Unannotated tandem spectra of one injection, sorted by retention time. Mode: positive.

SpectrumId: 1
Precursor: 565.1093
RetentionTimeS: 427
MZ: [85.029,105.019,109.027,127.039,159.026,317.066,318.072]
RelativeIntensity: [5,6,6,15,9,100,11]

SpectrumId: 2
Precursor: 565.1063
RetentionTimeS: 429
MZ: [69.031,85.028,109.029,127.038,145.047,159.030,231.047,317.065,318.068]
RelativeIntensity: [4,9,5,16,6,9,5,100,19]

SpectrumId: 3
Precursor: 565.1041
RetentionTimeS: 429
MZ: [85.027,105.018,109.028,127.038,145.050,159.032,231.054,317.064,318.070]
RelativeIntensity: [10,5,9,12,5,6,4,100,13]

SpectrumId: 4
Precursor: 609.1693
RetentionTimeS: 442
MZ: [71.048,85.027,129.049,145.050,147.063,301.068,302.065,464.129]
RelativeIntensity: [8,18,5,5,7,100,14,5]

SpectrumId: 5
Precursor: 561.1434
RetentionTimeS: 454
MZ: [175.038,207.065,208.064]
RelativeIntensity: [12,100,17]

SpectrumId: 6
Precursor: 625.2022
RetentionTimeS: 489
MZ: [179.082,207.066,208.067,213.094,317.201,325.142,351.140,359.084,369.111]
RelativeIntensity: [6,100,18,5,4,5,6,5,17]

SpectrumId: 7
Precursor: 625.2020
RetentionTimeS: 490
MZ: [175.040,207.065,208.071,351.103,369.116]
RelativeIntensity: [4,100,11,5,14]

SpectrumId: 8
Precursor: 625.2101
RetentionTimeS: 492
MZ: [207.067,208.067,351.109,369.117]
RelativeIntensity: [100,19,7,11]

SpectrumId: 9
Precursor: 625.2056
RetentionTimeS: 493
MZ: [177.057,179.071,207.066,208.069,329.161,351.106,369.123,370.113,373.181,385.188]
RelativeIntensity: [6,8,100,17,4,11,12,5,4,5]

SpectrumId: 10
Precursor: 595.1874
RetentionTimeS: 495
MZ: [177.054,178.060,179.069,207.064,236.108,321.088,339.102]
RelativeIntensity: [100,13,6,12,5,5,9]

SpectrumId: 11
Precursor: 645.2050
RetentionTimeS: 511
MZ: [81.069,93.073,121.103,139.112,145.046,149.095,150.100,167.107,168.109,293.137,311.145,312.151,317.065,318.068,329.158,330.164]
RelativeIntensity: [39,6,13,8,4,96,10,77,9,24,30,7,100,12,32,7]

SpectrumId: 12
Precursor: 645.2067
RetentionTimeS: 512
MZ: [81.069,121.100,139.115,149.095,150.101,167.106,168.108,293.137,294.135,311.146,317.063,318.071,329.157,330.157]
RelativeIntensity: [31,13,4,96,11,60,13,21,5,24,100,14,30,7]

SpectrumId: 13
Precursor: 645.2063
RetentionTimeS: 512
MZ: [81.068,121.101,149.096,150.098,167.107,168.110,293.136,311.147,312.151,317.064,318.067,329.159,330.163]
RelativeIntensity: [33,6,83,11,68,10,17,23,6,100,13,21,5]

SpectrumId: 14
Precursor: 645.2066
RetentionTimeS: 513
MZ: [81.069,121.101,139.115,149.096,150.099,167.106,168.108,293.136,294.143,311.148,312.151,317.065,318.068,329.160,330.163]
RelativeIntensity: [29,10,4,86,10,67,10,16,4,16,4,100,17,30,5]

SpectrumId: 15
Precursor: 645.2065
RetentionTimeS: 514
MZ: [81.070,121.101,139.111,149.096,150.100,167.107,168.107,293.136,311.148,312.152,317.064,318.070,329.158,330.160]
RelativeIntensity: [31,10,6,78,13,66,8,15,22,4,100,15,24,5]

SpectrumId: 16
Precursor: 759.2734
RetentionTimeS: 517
MZ: [175.036,207.065,208.070,219.103,221.107,225.075,333.102,355.152,369.116,370.122,371.135]
RelativeIntensity: [5,100,9,42,5,5,5,11,19,4,5]

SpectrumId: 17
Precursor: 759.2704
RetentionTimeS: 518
MZ: [207.065,208.067,219.100,220.110,237.115,355.137,369.115,370.128,371.161,372.172,425.178]
RelativeIntensity: [100,16,36,7,6,7,29,9,4,5,8]

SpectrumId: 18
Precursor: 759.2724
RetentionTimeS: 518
MZ: [157.045,203.109,207.064,208.067,219.100,219.167,220.102,237.110,355.145,369.121,370.118,371.131,425.153]
RelativeIntensity: [4,5,100,14,33,5,5,6,5,24,8,8,7]

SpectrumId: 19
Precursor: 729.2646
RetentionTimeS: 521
MZ: [137.060,207.065,208.068,219.103,325.133,369.112,370.127]
RelativeIntensity: [4,100,14,12,4,19,5]

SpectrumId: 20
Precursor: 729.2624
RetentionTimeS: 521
MZ: [207.065,208.069,219.103,369.117]
RelativeIntensity: [100,12,13,21]

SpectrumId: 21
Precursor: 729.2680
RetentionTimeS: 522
MZ: [207.064,208.072,219.102,369.118]
RelativeIntensity: [100,11,13,20]

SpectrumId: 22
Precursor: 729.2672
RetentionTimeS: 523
MZ: [207.065,208.068,219.102,369.117]
RelativeIntensity: [100,15,10,16]

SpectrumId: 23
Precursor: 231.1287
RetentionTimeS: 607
MZ: [67.054,69.069,79.052,81.070,91.055,93.070,95.084,105.070,107.085,109.100,111.042,119.086,121.099,131.086,133.102,145.101,159.080,173.099]
RelativeIntensity: [65,31,69,92,71,100,61,87,83,45,37,41,33,37,29,40,20,26]

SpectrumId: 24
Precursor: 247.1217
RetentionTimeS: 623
MZ: [69.036,79.053,83.051,91.054,93.069,105.069,107.050,107.085,117.069,119.082,121.102,131.085,135.078,136.084,145.064,149.095,150.104,183.113]
RelativeIntensity: [8,10,29,25,13,23,12,30,17,13,7,18,12,7,7,100,12,8]

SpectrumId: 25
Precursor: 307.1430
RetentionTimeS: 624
MZ: [79.053,83.049,91.053,93.069,105.074,107.084,119.083,133.063,135.080,138.964,149.096,150.100,155.085,163.071,173.138,201.126,229.117,247.130]
RelativeIntensity: [8,27,8,13,7,25,8,6,8,6,100,14,6,6,6,14,8,27]

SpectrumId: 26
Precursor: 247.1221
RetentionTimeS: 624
MZ: [67.053,79.053,83.048,91.055,93.071,105.070,107.047,107.085,117.070,121.063,131.087,135.081,145.063,149.096,150.100,155.085,173.059,201.124]
RelativeIntensity: [5,9,18,15,5,13,7,28,8,5,8,15,9,100,11,5,6,5]

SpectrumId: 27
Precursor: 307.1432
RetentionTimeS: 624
MZ: [79.052,83.048,91.055,93.070,105.072,107.085,111.042,117.073,121.100,133.065,135.083,145.071,149.096,150.101,173.057,201.127,229.121,247.134]
RelativeIntensity: [6,18,6,6,5,20,5,5,5,9,6,4,100,17,6,7,8,19]

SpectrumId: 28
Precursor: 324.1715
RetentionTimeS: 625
MZ: [83.048,107.083,121.099,133.070,135.080,145.063,149.059,149.095,150.100,173.064,201.125,211.111,229.124,247.133,248.135]
RelativeIntensity: [18,17,5,5,9,4,4,100,11,10,6,6,9,43,8]

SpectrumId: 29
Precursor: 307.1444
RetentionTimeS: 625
MZ: [83.049,93.069,105.068,107.087,119.087,121.063,121.102,135.081,149.095,150.100,173.057,201.127,229.123,247.128,248.134]
RelativeIntensity: [16,5,6,16,6,5,5,8,100,11,6,7,7,20,5]

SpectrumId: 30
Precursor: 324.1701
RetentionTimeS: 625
MZ: [83.048,107.088,121.101,135.082,149.095,150.101,173.058,183.117,201.126,229.120,247.133,248.135]
RelativeIntensity: [15,10,6,7,100,16,5,5,8,8,48,9]

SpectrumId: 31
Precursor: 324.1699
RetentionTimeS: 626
MZ: [83.048,107.085,135.079,149.096,150.101,159.112,173.064,201.127,229.123,247.132,248.140]
RelativeIntensity: [11,13,9,100,10,5,5,5,13,43,11]

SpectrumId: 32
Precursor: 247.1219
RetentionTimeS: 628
MZ: [79.054,83.048,91.056,93.071,105.069,107.085,111.043,117.071,119.082,121.100,131.083,133.064,135.081,143.086,145.067,149.096,150.101]
RelativeIntensity: [9,25,13,12,10,30,6,5,5,8,9,6,10,4,7,100,11]

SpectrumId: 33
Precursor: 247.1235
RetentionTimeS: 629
MZ: [67.054,79.054,83.048,91.053,93.068,105.068,107.086,117.068,119.088,121.102,131.086,135.079,145.062,145.099,149.095,150.102,159.078,173.059]
RelativeIntensity: [6,10,27,11,7,17,23,8,5,8,6,15,5,6,100,12,5,6]

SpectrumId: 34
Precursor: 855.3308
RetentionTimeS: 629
MZ: [163.038,167.106,181.049,201.088,219.100,231.158,233.149,311.124,325.092,326.095,349.180,367.190,368.196,385.201,386.200,549.235,601.123,710.391]
RelativeIntensity: [17,7,7,9,16,6,9,15,31,5,6,100,24,32,11,18,5,5]

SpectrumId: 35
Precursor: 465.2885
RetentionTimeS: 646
MZ: [95.084,105.069,107.083,109.100,119.084,121.103,131.085,135.114,147.111,153.093,165.089,182.105,187.146,188.148,215.136,233.152,234.155,299.198]
RelativeIntensity: [13,5,9,5,5,9,7,6,5,5,5,5,7,6,14,100,12,7]

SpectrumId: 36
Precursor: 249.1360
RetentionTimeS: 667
MZ: [69.068,79.053,81.066,83.048,84.052,91.055,95.046,96.089,105.067,111.047,117.067,119.086,121.102,143.081,144.096,146.125,147.080,173.090]
RelativeIntensity: [9,7,6,100,8,11,6,6,10,5,7,11,6,7,5,5,9,5]

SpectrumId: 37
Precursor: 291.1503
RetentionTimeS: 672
MZ: [67.056,69.069,79.053,81.069,91.054,93.071,105.069,107.087,108.090,117.068,119.085,121.101,131.082,133.101,134.109,135.120,143.083,145.099]
RelativeIntensity: [8,8,11,10,29,17,21,12,13,9,100,9,15,17,60,10,24,23]

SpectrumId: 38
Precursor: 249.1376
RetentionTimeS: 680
MZ: [67.054,79.053,83.049,84.052,91.054,93.069,95.049,105.071,111.044,119.087,131.085,147.078,149.093]
RelativeIntensity: [6,6,100,8,5,4,7,6,10,15,5,5,5]

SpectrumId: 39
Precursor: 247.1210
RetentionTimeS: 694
MZ: [81.068,83.048,91.053,95.086,105.070,109.028,111.045,118.084,119.087,121.062,137.116,141.073,143.087,157.096,189.149]
RelativeIntensity: [9,100,13,5,8,6,14,5,9,7,5,5,5,7,5]

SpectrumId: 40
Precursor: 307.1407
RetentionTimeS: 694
MZ: [83.049,84.052,109.093,119.079,121.064,131.082,145.063,147.082,149.057,163.073,183.131,191.070]
RelativeIntensity: [100,7,4,6,12,6,5,11,12,7,4,5]

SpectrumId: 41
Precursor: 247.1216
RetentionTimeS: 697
MZ: [83.048,84.053,91.052,93.070,95.049,105.070,117.070,119.085,121.063,128.058,131.088,142.081,145.064,147.081,159.077,159.110,172.087,201.139]
RelativeIntensity: [100,14,7,13,9,7,8,13,14,6,10,7,9,13,10,8,6,8]

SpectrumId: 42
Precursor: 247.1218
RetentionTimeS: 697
MZ: [77.037,79.055,81.071,83.049,84.051,91.053,111.043,117.068,119.084,121.065,121.097,128.061,141.068,143.081,157.112,159.090,159.123,168.090]
RelativeIntensity: [6,12,7,100,6,21,6,7,9,10,11,8,6,7,6,8,9,8]

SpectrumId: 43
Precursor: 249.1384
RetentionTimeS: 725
MZ: [67.053,79.052,81.071,83.048,84.058,91.054,93.069,105.069,107.084,108.060,111.043,119.088,131.086,133.101,139.039,147.082,149.095,151.071]
RelativeIntensity: [5,17,9,100,8,12,11,14,16,7,31,18,9,13,5,18,13,10]

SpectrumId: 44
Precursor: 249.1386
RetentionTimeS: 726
MZ: [67.054,79.052,81.070,83.048,93.068,95.048,105.071,107.086,111.043,119.086,121.100,133.064,137.098,143.084,147.080,149.096,151.076,159.120]
RelativeIntensity: [10,6,8,100,5,8,13,8,16,15,6,5,5,5,12,7,7,5]

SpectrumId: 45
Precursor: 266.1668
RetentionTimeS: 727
MZ: [83.048,93.071,95.082,105.072,106.084,107.082,111.044,119.087,121.099,131.084,133.100,137.090,145.098,147.081,147.120,149.095,175.076,175.152]
RelativeIntensity: [100,10,5,8,5,6,12,7,8,7,4,6,8,10,7,7,5,5]

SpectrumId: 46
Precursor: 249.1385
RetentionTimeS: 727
MZ: [67.052,79.054,81.070,83.049,84.051,91.054,93.070,105.071,109.062,111.045,119.086,123.079,131.087,133.104,143.098,147.080,149.100,151.072]
RelativeIntensity: [8,5,7,100,5,8,5,14,5,18,13,5,6,7,5,7,5,6]

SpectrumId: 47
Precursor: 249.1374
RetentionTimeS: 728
MZ: [67.053,79.053,81.069,83.049,84.052,91.054,93.071,95.050,105.069,111.044,119.084,129.066,131.087,133.101,143.087,147.081,149.095,151.074]
RelativeIntensity: [8,8,10,100,5,9,7,6,21,20,15,6,7,5,6,8,9,7]

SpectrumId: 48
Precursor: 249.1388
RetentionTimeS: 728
MZ: [67.053,79.053,81.072,83.049,91.055,93.069,95.048,95.086,105.069,107.085,109.064,111.043,119.086,131.083,133.101,147.085,149.094,151.076]
RelativeIntensity: [10,11,5,100,9,11,11,7,8,10,5,29,15,6,8,6,6,9]

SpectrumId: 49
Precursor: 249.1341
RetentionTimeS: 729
MZ: [67.053,79.050,81.068,83.048,91.052,93.072,95.047,95.084,105.070,107.084,109.064,111.044,119.084,131.086,133.098,143.086,147.086,151.075]
RelativeIntensity: [11,9,5,100,9,7,6,5,12,6,8,11,12,7,4,6,7,7]

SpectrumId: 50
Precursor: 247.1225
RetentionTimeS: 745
MZ: [83.048,93.067,105.070,107.085,117.068,119.084,121.062,131.083,143.081,145.062,147.079,149.061,155.081,157.098,159.114,168.090,173.130,183.117]
RelativeIntensity: [100,10,16,6,16,28,9,13,12,10,7,7,8,7,6,6,9,6]

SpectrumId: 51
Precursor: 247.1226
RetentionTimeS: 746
MZ: [81.068,83.049,91.056,105.068,117.069,119.085,121.065,129.070,131.088,141.068,142.078,143.087,145.065,145.100,147.080,159.080,168.092,183.119]
RelativeIntensity: [8,100,14,11,10,20,10,7,13,6,9,8,16,6,11,8,7,11]

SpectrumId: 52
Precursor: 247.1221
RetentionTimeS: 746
MZ: [79.053,83.049,84.050,91.052,93.071,105.070,117.068,119.084,121.063,131.088,143.086,145.066,147.079,155.085,159.084,168.095,183.116,187.111]
RelativeIntensity: [9,100,7,8,15,23,15,13,12,16,9,12,16,11,9,12,8,10]

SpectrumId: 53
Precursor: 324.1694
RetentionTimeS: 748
MZ: [83.048,84.050,93.070,119.083,131.084,145.063,147.082,149.057,159.076,173.134,183.119,187.111,191.069,201.130,247.134]
RelativeIntensity: [100,8,5,9,6,6,13,5,4,7,13,8,5,4,8]

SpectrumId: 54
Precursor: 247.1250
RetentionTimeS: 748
MZ: [79.052,83.049,84.051,91.054,93.069,105.068,111.042,119.085,129.069,131.085,145.063,145.104,147.077,159.077,159.119,173.092,183.112,186.102]
RelativeIntensity: [14,100,10,14,14,17,13,16,9,16,13,8,13,12,8,9,9,8]

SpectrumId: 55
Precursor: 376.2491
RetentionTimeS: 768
MZ: [164.128,191.113,209.125,292.198,293.187,294.184,302.185,303.182]
RelativeIntensity: [28,24,56,64,72,35,100,30]

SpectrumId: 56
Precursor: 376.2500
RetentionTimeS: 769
MZ: [68.059,208.139,209.135,275.174,292.200,293.183,294.186,294.260,302.190,303.186,358.248,358.299]
RelativeIntensity: [13,12,53,19,100,69,23,14,80,21,29,17]

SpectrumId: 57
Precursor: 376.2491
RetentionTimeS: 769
MZ: [125.072,164.102,171.128,208.145,209.128,215.127,218.124,219.127,275.182,292.201,293.188,294.194,302.185,303.192,358.244,359.248]
RelativeIntensity: [10,7,7,18,45,7,9,8,13,83,87,15,100,31,12,8]

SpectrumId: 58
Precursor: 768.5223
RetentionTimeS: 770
MZ: [376.258,377.259,393.284,393.410,394.285,394.370,395.293]
RelativeIntensity: [100,26,74,4,31,5,5]

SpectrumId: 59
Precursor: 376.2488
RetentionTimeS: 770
MZ: [126.055,208.147,209.131,210.117,275.179,292.201,293.186,294.195,302.184,303.194,358.244,359.254]
RelativeIntensity: [4,5,22,12,11,63,54,12,100,19,16,6]

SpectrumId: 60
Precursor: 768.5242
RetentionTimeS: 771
MZ: [376.257,377.265,378.266,393.286,394.282]
RelativeIntensity: [100,17,6,58,20]

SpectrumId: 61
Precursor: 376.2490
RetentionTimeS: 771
MZ: [125.069,126.057,208.148,209.129,210.121,218.127,275.181,292.199,293.184,294.192,302.186,303.189,358.245,359.239]
RelativeIntensity: [5,6,9,52,8,12,17,80,82,9,100,16,25,5]

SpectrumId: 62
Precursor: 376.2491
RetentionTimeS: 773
MZ: [126.059,208.148,209.127,210.127,218.126,275.173,276.171,292.200,293.186,294.190,302.185,303.189,358.248,359.251]
RelativeIntensity: [5,5,38,6,12,9,5,72,74,22,100,20,15,4]

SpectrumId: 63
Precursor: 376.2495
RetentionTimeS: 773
MZ: [125.068,126.052,209.128,218.130,219.120,275.180,292.199,293.191,294.191,302.184,303.186,358.242]
RelativeIntensity: [4,5,38,9,5,11,70,60,11,100,20,20]

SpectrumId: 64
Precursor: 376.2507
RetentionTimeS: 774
MZ: [126.053,208.140,209.127,210.130,218.133,274.182,275.174,292.202,293.187,294.192,302.183,303.189,358.246]
RelativeIntensity: [9,8,35,7,7,4,24,71,68,10,100,17,15]

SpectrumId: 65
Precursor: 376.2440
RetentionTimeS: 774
MZ: [126.053,209.128,210.126,218.129,275.170,292.203,293.187,294.191,302.183,303.184,358.241,359.250]
RelativeIntensity: [7,54,8,12,19,60,78,12,100,16,15,4]

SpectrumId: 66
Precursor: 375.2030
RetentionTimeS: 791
MZ: [83.050,95.051,119.087,121.103,191.141,201.120,208.159,209.122,218.124,292.198,293.184,297.181,302.190,324.280]
RelativeIntensity: [35,100,35,30,44,86,26,28,28,55,54,29,68,34]

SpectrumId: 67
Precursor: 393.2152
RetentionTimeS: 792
MZ: [119.088,173.135,191.141,201.121,219.132,297.163,376.254,377.258]
RelativeIntensity: [5,7,13,8,14,6,100,26]

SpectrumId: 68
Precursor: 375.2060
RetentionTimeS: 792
MZ: [67.057,83.050,95.049,96.058,123.041,135.129,161.094,173.131,177.147,191.145,201.127,213.127,292.214,293.196,297.171,302.182,315.211,358.265]
RelativeIntensity: [29,69,100,23,17,17,24,24,15,42,42,16,26,37,18,28,18,18]

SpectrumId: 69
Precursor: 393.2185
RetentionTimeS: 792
MZ: [95.049,119.086,133.102,163.074,163.145,175.151,176.174,191.139,201.126,202.133,209.152,219.138,251.181,255.166,297.173,298.167,376.259,377.261]
RelativeIntensity: [24,6,7,5,6,11,6,30,9,7,8,16,7,10,20,6,100,36]

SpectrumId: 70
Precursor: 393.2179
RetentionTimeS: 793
MZ: [83.048,95.049,95.083,119.081,133.100,134.100,175.143,175.168,191.143,201.126,219.138,237.143,251.162,255.158,297.176,298.175,376.258,377.258]
RelativeIntensity: [7,24,8,7,16,7,8,7,36,26,23,6,11,9,14,8,100,16]

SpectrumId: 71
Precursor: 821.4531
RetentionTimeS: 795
MZ: [113.097,175.149,201.125,205.153,231.137,255.201,297.172,309.172,315.194,323.186,333.204,357.208,375.217,376.216,393.223,394.233,411.243,411.279]
RelativeIntensity: [20,8,13,10,8,8,56,34,33,9,28,25,100,27,63,8,13,10]

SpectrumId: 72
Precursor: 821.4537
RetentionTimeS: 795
MZ: [113.097,175.154,201.127,231.135,237.154,297.171,298.177,309.168,315.190,316.205,333.205,357.203,358.211,375.216,376.217,393.229,394.225,411.237]
RelativeIntensity: [25,11,7,6,7,59,13,24,22,8,21,9,7,100,28,50,11,9]

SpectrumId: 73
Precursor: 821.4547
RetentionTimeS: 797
MZ: [113.096,175.147,201.131,219.135,255.154,297.175,298.177,309.170,315.187,316.201,333.207,357.204,358.208,375.213,376.222,393.227,394.227,411.242]
RelativeIntensity: [16,16,9,6,7,67,17,24,24,6,16,12,8,100,22,28,17,8]

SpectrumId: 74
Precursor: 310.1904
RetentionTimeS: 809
MZ: [81.069,95.085,105.068,109.101,123.078,133.103,135.117,145.099,147.115,151.073,159.078,173.095,173.127,177.089,187.148,215.142,216.148,233.156]
RelativeIntensity: [69,44,37,46,22,24,52,24,23,19,18,37,21,31,28,100,23,34]

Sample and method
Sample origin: Eremophila ballythunnensis
Instrument: micrOTOF-Q II
Preparation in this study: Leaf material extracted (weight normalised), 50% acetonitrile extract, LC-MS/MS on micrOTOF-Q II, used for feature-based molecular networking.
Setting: eremean
Phylogenetic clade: h10
Material: leaf extract
Dataset: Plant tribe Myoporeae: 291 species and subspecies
